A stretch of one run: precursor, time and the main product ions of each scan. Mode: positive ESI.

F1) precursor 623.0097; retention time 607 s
269.9363 7
289.9399 6
290.9268 4
331.9529 13
333.9483 6
349.9650 4
351.9566 5
391.9739 4
393.9696 19
413.9712 14
415.9733 11
455.9849 18
475.9930 18
477.9881 33
478.9893 6
540.0062 100
541.0076 16
558.0172 32
559.0180 4

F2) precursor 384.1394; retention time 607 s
148.0401 11
179.0589 6
183.0665 6
197.0667 32
198.0485 5
207.0533 5
225.0634 57
226.0653 9
227.0773 8
234.1091 6
243.0751 100
244.0764 20
250.1554 51
252.0716 16
253.0577 19
270.0858 34
271.0690 31
272.0707 8
282.0838 8
320.1366 19
338.1473 71
339.1505 14

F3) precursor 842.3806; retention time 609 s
131.0489 6
191.0212 5
208.9574 16
246.1437 5
299.1221 21
300.1226 5
302.9949 4
343.1620 5
431.1653 7
459.2536 5
692.3606 11
693.3615 10
710.3654 100
711.3666 45
712.3730 10

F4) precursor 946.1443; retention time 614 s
459.2597 4
744.0919 4
815.0824 4
816.0674 7
817.0849 5
818.0624 4
831.0970 22
832.1055 5
833.0920 40
834.0986 12
835.0922 19
836.0959 7
944.1830 100

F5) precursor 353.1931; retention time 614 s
110.0561 11
133.0657 7
135.0383 8
141.0965 11
150.0488 8
152.0692 30
153.0725 7
166.1191 8
167.1308 7
176.1028 53
177.1073 18
178.1129 13
194.1174 100
195.1172 15
219.1445 9
239.1355 8
251.1458 12
253.0330 7
292.9989 7
307.1942 32
308.1975 13
338.3400 8

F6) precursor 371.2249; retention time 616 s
170.0570 24
283.2623 97
284.2624 22
329.1931 100
330.1992 13
331.1930 5
369.3308 4

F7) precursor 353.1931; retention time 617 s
95.0840 5
107.0497 6
120.0436 6
128.0672 11
138.0496 6
151.0747 6
152.0689 7
176.1043 30
176.1521 5
177.1086 7
194.1168 100
195.1170 13
209.0689 12
209.1267 6
222.1060 8
240.1245 5
255.0706 7
265.1479 6
289.1888 5
307.1967 48
308.2012 6
336.3309 5

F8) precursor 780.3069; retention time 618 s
136.0729 28
159.0894 27
188.0684 77
205.0954 32
231.0754 27
235.1410 21
260.1359 31
263.1367 14
270.1200 10
286.1154 13
288.1330 49
289.1345 10
304.1259 26
314.1101 26
322.1491 10
332.1221 100
333.1257 16
449.2164 12
451.1949 26
452.2002 11
500.1876 9
550.2635 28

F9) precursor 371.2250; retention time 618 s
115.0712 24
122.0627 21
136.1135 28
147.0606 25
158.0947 47
164.1062 28
170.0553 43
173.1216 21
183.0536 23
184.1730 21
193.0783 36
237.0657 21
246.0991 24
252.1249 22
281.1428 23
283.2606 99
284.2646 32
290.2153 20
297.0484 22
329.1888 100
340.7288 23
351.3528 27

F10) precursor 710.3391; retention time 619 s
136.0592 5
299.1225 100
300.1205 17
692.3573 60
693.3528 23
694.3635 6

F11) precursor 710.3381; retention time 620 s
136.0603 5
242.1051 5
270.0985 6
286.0900 5
299.1230 100
300.1221 19
692.3560 68
693.3568 22
694.3428 5

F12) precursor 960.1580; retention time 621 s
828.0871 7
829.0914 5
830.0817 10
845.1129 18
846.1152 9
847.1116 35
848.1139 12
849.1027 14
850.1165 5
916.1725 4
958.1940 100

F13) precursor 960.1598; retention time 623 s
733.0713 5
828.0876 5
830.0717 6
831.0881 5
845.1155 11
846.1084 6
847.1144 24
848.1174 8
849.1130 17
850.1007 5
916.1642 5
958.1943 100

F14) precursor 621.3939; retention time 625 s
248.9762 5
289.9445 6
291.9339 7
329.9582 6
331.9515 11
333.9472 6
351.9594 9
352.9432 7
371.9620 7
391.9674 5
393.9700 25
395.9677 5
413.9783 10
415.9807 11
455.9893 16
457.9804 6
475.9906 24
477.9869 35
478.9919 6
540.0034 100
541.0069 22
558.0176 23

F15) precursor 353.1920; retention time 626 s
106.0639 5
120.0387 5
123.0786 5
133.0957 4
134.0598 6
148.1099 6
149.1052 4
151.0725 11
152.0684 26
166.0461 5
166.1237 6
176.1054 63
177.1085 12
194.1157 100
195.1179 18
222.1116 13
239.1401 4
240.1178 12
307.1977 67
308.2039 10

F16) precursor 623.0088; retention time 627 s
186.9595 5
269.9327 6
274.9310 5
289.9459 9
309.9516 5
311.9442 7
331.9551 11
333.9550 5
351.9607 7
352.9396 5
353.9543 5
393.9702 19
413.9737 14
415.9704 15
455.9863 21
457.9842 6
475.9913 23
477.9890 39
540.0048 100
541.0103 9
558.0150 34
621.4161 71

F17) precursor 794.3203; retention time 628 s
136.0730 24
159.0912 20
185.0695 11
188.0671 46
189.0704 11
205.0966 21
231.0744 22
249.1600 17
260.1370 27
277.1487 9
286.1180 17
288.1304 50
304.1335 19
314.1147 29
322.1497 10
332.1225 100
333.1160 13
418.2076 10
451.1906 26
452.1958 13
500.1867 24
564.2757 18

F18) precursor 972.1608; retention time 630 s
252.0566 4
507.2587 8
728.0200 4
770.0983 5
840.0762 6
841.0875 7
842.0723 9
844.0770 7
857.1106 24
858.1149 5
859.1048 26
860.1070 18
861.1097 20
892.1616 8
894.1334 11
896.1505 5
930.1666 7
970.1955 100

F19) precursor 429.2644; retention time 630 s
119.0824 5
135.0793 10
311.2923 100
312.3000 16
387.2308 28
388.2401 4

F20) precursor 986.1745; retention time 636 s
241.1189 5
270.0854 7
343.1689 6
390.1704 6
462.2487 5
521.2684 8
795.0911 9
827.0977 6
856.0850 9
857.1115 11
871.1286 12
872.1528 6
873.1249 37
874.1268 15
875.1248 16
876.1299 7
906.1763 5
908.1605 8
909.1633 8
942.2166 7
983.5753 5
984.2075 100

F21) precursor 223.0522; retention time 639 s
113.9279 9
121.0217 10
122.0771 11
123.1129 9
131.9403 13
147.1125 9
149.0231 22
150.0343 9
151.0195 8
158.9592 21
163.0343 11
163.0715 10
165.1050 11
181.1629 8
186.9641 10
190.9998 51
191.9965 21
196.9684 10
207.0302 100
208.0273 45
209.0110 88
210.0094 15

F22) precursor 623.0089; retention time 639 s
125.9888 4
274.9324 4
311.9419 5
331.9505 12
349.9653 5
351.9612 12
353.9575 7
393.9687 24
413.9738 21
415.9712 17
455.9897 20
457.9758 7
475.9891 27
477.9875 46
478.9845 5
540.0028 100
541.0077 14
558.0142 33
559.0288 6

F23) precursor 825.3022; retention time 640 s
332.1221 5
595.2607 5
621.2421 100
622.2440 44
623.2495 10

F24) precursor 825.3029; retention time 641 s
333.1292 4
595.2594 7
621.2438 100
622.2444 37
623.2442 7

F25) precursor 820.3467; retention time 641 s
130.0631 16
159.0905 52
187.0891 16
188.0660 24
205.0941 30
231.0768 25
247.0712 15
258.1599 18
286.1530 24
288.1328 26
304.1264 24
314.1187 14
332.1234 100
333.1204 29
345.1674 12
348.1199 23
472.2349 16
474.2171 25
500.1938 20
573.2828 26
574.2899 12
621.2424 34

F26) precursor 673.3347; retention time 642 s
134.0580 29
136.0734 41
139.0839 54
140.0859 21
149.1358 14
167.0807 73
179.0790 15
208.1138 15
254.0573 13
332.2016 15
350.2122 15
362.2737 13
367.1615 13
381.1930 13
443.2675 13
471.2693 48
472.2675 30
489.2726 100
490.2775 44
491.2865 17
507.2859 30
655.3322 18

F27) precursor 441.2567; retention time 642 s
129.0709 11
151.0380 16
163.1456 10
169.0656 14
183.0770 12
190.0869 24
195.1092 12
199.1459 10
218.0786 15
223.1012 9
251.1803 14
265.1934 37
266.1947 16
283.2091 12
293.1875 100
294.1908 29
303.1744 13
311.1993 38
321.1796 30
339.1907 12
396.2505 12
424.2515 15

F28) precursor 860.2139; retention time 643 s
136.0716 45
159.0916 49
235.1451 21
260.1411 28
263.1356 27
265.9809 41
267.9763 46
270.1199 22
283.0073 58
285.0038 58
288.1305 88
322.1578 27
366.0245 23
392.0257 31
394.0237 22
404.2003 19
410.0314 100
412.0379 53
450.2179 21
451.1984 39
550.2622 42
551.2698 21

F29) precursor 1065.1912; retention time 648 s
444.0395 7
446.0381 5
543.1089 100
544.1121 26
545.1073 92
546.1113 23

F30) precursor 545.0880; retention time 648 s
131.0468 17
140.0700 12
142.0466 19
197.0858 7
208.9584 32
210.9538 27
211.9608 7
228.1022 6
241.1164 12
400.0143 13
402.0176 13
426.0304 14
428.0236 20
444.0415 92
445.0444 20
446.0366 100
447.0431 21
499.0775 7
501.0763 8
525.0934 7
527.0972 7
543.1141 64

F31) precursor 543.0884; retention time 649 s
124.0331 7
131.0465 16
140.0688 8
142.0457 17
186.9538 9
208.9559 42
209.9639 11
210.9562 25
224.0809 9
241.1165 9
400.0107 9
402.0083 13
426.0296 30
427.0337 15
428.0250 26
444.0399 100
445.0441 36
446.0381 84
447.0352 15
499.0791 12
525.1037 12
541.3407 17

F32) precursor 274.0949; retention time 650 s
130.0638 6
158.0565 5
167.0724 5
182.0961 6
200.1030 4
210.0897 21
211.0897 6
228.0992 100
229.1024 15

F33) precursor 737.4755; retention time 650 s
117.0707 63
132.0404 74
208.9537 67
210.9519 59
227.0812 96
228.0750 56
233.1648 70
309.0945 66
317.1891 100
321.2416 63
328.1245 55
360.2194 58
374.1976 72
406.2324 54
412.2347 69
478.2714 61
631.3041 74
719.3824 71
735.1495 54
735.3564 67
735.3904 72
735.4898 69

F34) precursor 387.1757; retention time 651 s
194.1148 8
210.0877 8
225.0432 6
228.0996 100
229.1016 13
250.1519 15
341.1846 7

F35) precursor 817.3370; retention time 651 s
159.0894 57
160.0951 14
187.0826 11
188.0692 43
203.0788 17
205.0974 36
231.0735 22
260.1389 11
272.1726 22
286.1147 21
288.1309 21
300.1721 14
304.1270 25
314.1140 27
332.1220 100
333.1260 22
472.1969 14
474.2134 26
486.2500 13
500.1933 19
545.1006 13
587.2943 28

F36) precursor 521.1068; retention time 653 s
131.0475 20
184.9567 11
186.9560 8
196.0847 13
208.9573 100
209.9599 12
210.9555 82
211.9604 6
224.0793 9

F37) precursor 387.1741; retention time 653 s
194.1111 5
200.1142 6
207.0329 7
210.0913 10
223.0600 11
225.0422 18
228.0297 5
228.1004 100
229.1050 18
233.1275 8
250.1525 45
251.1554 13
299.0579 5
341.1825 11

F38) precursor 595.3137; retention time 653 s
112.0387 13
166.0845 22
184.0952 100
185.0992 14
208.9580 5
220.0615 5
222.1104 8
338.2110 9
339.2188 5
394.2311 9
407.2607 6
412.2510 10
559.3178 6
560.3125 6
577.3196 8
578.3373 5

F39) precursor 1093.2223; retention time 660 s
444.0404 4
446.0358 7
557.1240 100
558.1306 28
559.1228 94
560.1234 21

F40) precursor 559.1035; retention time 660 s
136.0596 20
142.0434 23
154.0823 11
194.1188 14
208.9561 28
210.9567 68
255.1399 12
291.1894 12
292.1926 20
293.1858 11
384.0498 15
401.0150 11
402.0147 17
426.0365 28
428.0280 34
444.0406 93
445.0453 17
446.0411 100
447.0416 22
508.7046 10
513.1067 10
557.1295 70

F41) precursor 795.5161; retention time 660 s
115.0665 44
117.0851 32
119.0944 37
131.0476 37
175.1186 29
210.9571 77
224.0779 31
234.1730 37
271.1077 32
304.9998 29
543.1110 100
544.1063 41
555.2736 30
655.0613 32
705.3466 41
749.3188 32
793.5242 29
793.5543 39

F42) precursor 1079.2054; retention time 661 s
444.0438 9
446.0424 10
543.1093 56
544.1150 14
545.1090 53
546.1104 14
557.1263 100
558.1281 28
559.1229 90
560.1273 21
561.1293 6

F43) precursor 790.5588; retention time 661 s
115.0735 17
117.0902 100
131.0421 16
136.0619 16
168.0979 20
175.1300 71
177.1097 14
208.9570 72
210.9566 54
227.0760 16
233.1691 44
251.1956 13
287.1421 14
291.2049 18
302.9914 23
309.2308 15
404.0497 24
406.0453 14
407.2977 14
426.0493 14
543.1071 19
545.1031 43

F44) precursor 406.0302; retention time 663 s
95.0100 9
131.0457 12
137.0237 11
140.0638 8
155.0123 9
167.0761 12
186.9604 10
195.0786 12
196.0839 29
196.1687 11
206.0751 12
207.0319 28
208.9565 93
209.9577 13
210.9573 100
223.0622 23
224.0860 9
225.0420 39
266.9981 8
284.0359 9
299.0596 9
305.0019 11

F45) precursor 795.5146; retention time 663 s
117.0895 15
126.0491 14
146.0911 37
168.1044 14
205.1905 18
208.9568 26
210.9541 100
211.9612 29
229.0849 24
292.0082 18
304.9941 32
364.1213 14
402.1829 16
406.0498 34
527.1673 17
528.4122 14
543.1031 84
544.0927 16
545.1003 24
777.3585 15
793.4240 19
793.5295 69

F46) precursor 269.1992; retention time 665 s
98.9836 100
105.0662 12
107.0541 6
121.0823 6
123.0847 7
125.0917 13
139.0763 6
140.9849 6
141.1202 6
155.1076 7
167.0849 6
167.1124 7
168.0985 11
169.0911 10
175.1515 7
190.1223 6
192.1819 12
203.9184 6
224.1136 9
225.1587 18
253.1586 10
254.1505 6

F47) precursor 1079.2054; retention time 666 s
428.0300 4
444.0403 10
446.0409 12
543.1091 69
544.1115 22
545.1083 73
546.1085 14
557.1260 100
558.1298 30
559.1225 98
560.1228 20

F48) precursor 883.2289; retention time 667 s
159.0897 100
160.0912 19
258.1584 63
260.1322 19
265.9798 32
267.9749 24
283.0066 53
285.0034 42
286.1522 35
288.1317 57
345.1691 30
382.0404 20
384.0407 26
394.0255 20
410.0331 91
412.0334 88
444.2371 19
472.2353 63
473.2349 25
474.2124 35
573.2831 57
574.2904 34

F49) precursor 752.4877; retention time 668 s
121.0635 14
133.0851 61
136.0628 13
165.0873 28
175.0958 26
177.1080 50
191.1056 20
193.1226 23
211.1254 18
219.1236 20
233.1889 100
259.2045 11
277.2150 99
278.2190 20
304.2283 12
321.2404 41
371.1841 13
580.3221 14
735.4847 39
736.4827 18
749.2964 14
750.3556 15

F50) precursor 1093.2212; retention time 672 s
444.0414 6
446.0394 6
557.1248 100
558.1286 27
559.1227 94
560.1262 24

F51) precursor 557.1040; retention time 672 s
131.0446 6
142.0471 15
208.9556 16
210.9554 13
223.0640 7
225.0396 10
255.1315 5
281.0501 5
303.0037 5
355.0617 5
382.0362 8
384.0383 7
400.0184 9
402.0063 8
426.0307 22
428.0281 21
429.0258 6
444.0413 100
445.0516 14
446.0404 68
447.0468 9
515.1130 6

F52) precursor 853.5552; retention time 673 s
117.0841 4
142.0428 4
175.1402 6
184.9562 4
208.9545 6
210.9578 21
277.2064 5
302.9981 5
304.9973 9
426.0292 8
444.0402 17
445.0580 4
446.0396 18
557.1249 100
558.1281 38
559.1234 78
560.1218 21
569.1374 5
570.1291 5
571.1279 4
851.5674 18

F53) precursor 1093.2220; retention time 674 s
444.0401 5
446.0387 7
557.1248 100
558.1279 28
559.1234 93
560.1271 24

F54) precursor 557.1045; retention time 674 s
131.0492 6
142.0455 17
154.0812 9
208.9581 22
210.9558 14
225.0411 8
255.1307 16
303.0042 6
382.0365 5
384.0418 6
400.0117 12
402.0122 6
426.0327 19
427.0362 6
428.0300 21
444.0415 100
445.0439 26
446.0389 96
447.0427 9
513.0967 6
541.1266 6
555.3737 7

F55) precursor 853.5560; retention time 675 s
154.0820 5
426.0362 4
428.0272 6
444.0397 21
446.0383 22
557.1240 100
558.1299 29
559.1240 81
560.1282 19
851.5703 9

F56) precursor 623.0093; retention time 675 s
249.0991 61
250.1048 11
269.9329 6
289.9406 6
331.9544 10
351.9595 6
353.9509 5
393.9674 18
413.9785 9
415.9731 17
455.9881 15
457.9837 8
475.9858 19
477.9868 32
540.0063 100
541.0048 7
558.0182 28
578.3419 9
586.3047 8
604.3187 35
605.3198 12
606.3151 6

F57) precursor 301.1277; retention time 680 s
99.0444 39
105.0605 29
111.0372 28
120.0762 34
120.9915 31
122.1036 25
133.1024 26
136.1144 24
137.0434 28
140.1074 33
160.0808 34
163.1093 26
172.0532 34
173.1241 24
185.1605 25
187.1106 27
211.1213 24
223.0169 26
245.0732 100
250.9658 33
283.3136 25
285.1680 31

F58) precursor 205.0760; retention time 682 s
121.0283 18
122.0324 4
149.0219 100
150.0235 11

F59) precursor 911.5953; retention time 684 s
101.0780 34
115.0940 31
117.0876 55
133.0825 30
175.1277 64
233.1714 44
283.0076 31
343.2238 40
477.2766 30
495.2816 57
499.2528 31
500.2478 32
517.2637 53
539.2398 55
585.1257 29
591.4875 40
653.2980 37
907.6912 49
908.6421 41
909.4103 31
909.6039 100
909.6634 42

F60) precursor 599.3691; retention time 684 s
103.1212 5
286.8717 9
288.8650 27
289.8788 4
290.8668 5
301.1381 100
302.1425 16
303.1439 8
317.2021 6
318.2136 5
319.2228 26
320.2218 7
321.2394 57
322.2481 11
578.4954 5
597.3527 4

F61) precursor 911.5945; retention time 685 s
103.1229 16
136.0628 17
172.0323 16
175.1317 40
233.1724 39
353.1668 18
385.0338 16
415.2119 17
495.2634 19
499.2541 18
517.2524 27
517.2771 30
539.2389 18
583.1435 25
618.3677 19
748.1787 16
843.8355 19
907.6918 28
908.4257 17
908.6799 16
909.4155 26
909.6170 100

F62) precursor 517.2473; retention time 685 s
118.0808 4
136.0586 10
163.0715 6
177.0863 20
206.0387 14
207.1019 6
208.9520 7
299.0634 4
328.1497 4
351.0538 4
445.2813 13
446.2738 7
455.2708 9
471.2639 11
473.2786 44
474.2785 12
481.2447 13
499.2522 100
500.2605 34

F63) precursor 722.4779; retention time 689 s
133.0832 5
247.2041 6
291.2302 4
719.4911 100
720.4975 51

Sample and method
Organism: Pseudoalteromonas sp. with Staphylococcus aureus
Instrument: maXis
Medium: M1 agar
Treatment: co-culture with Staphylococcus aureus
Strain: CO342X
Extract: ethyl acetate
Study: Pseudoalteromonas sp. genome mining.
MassIVE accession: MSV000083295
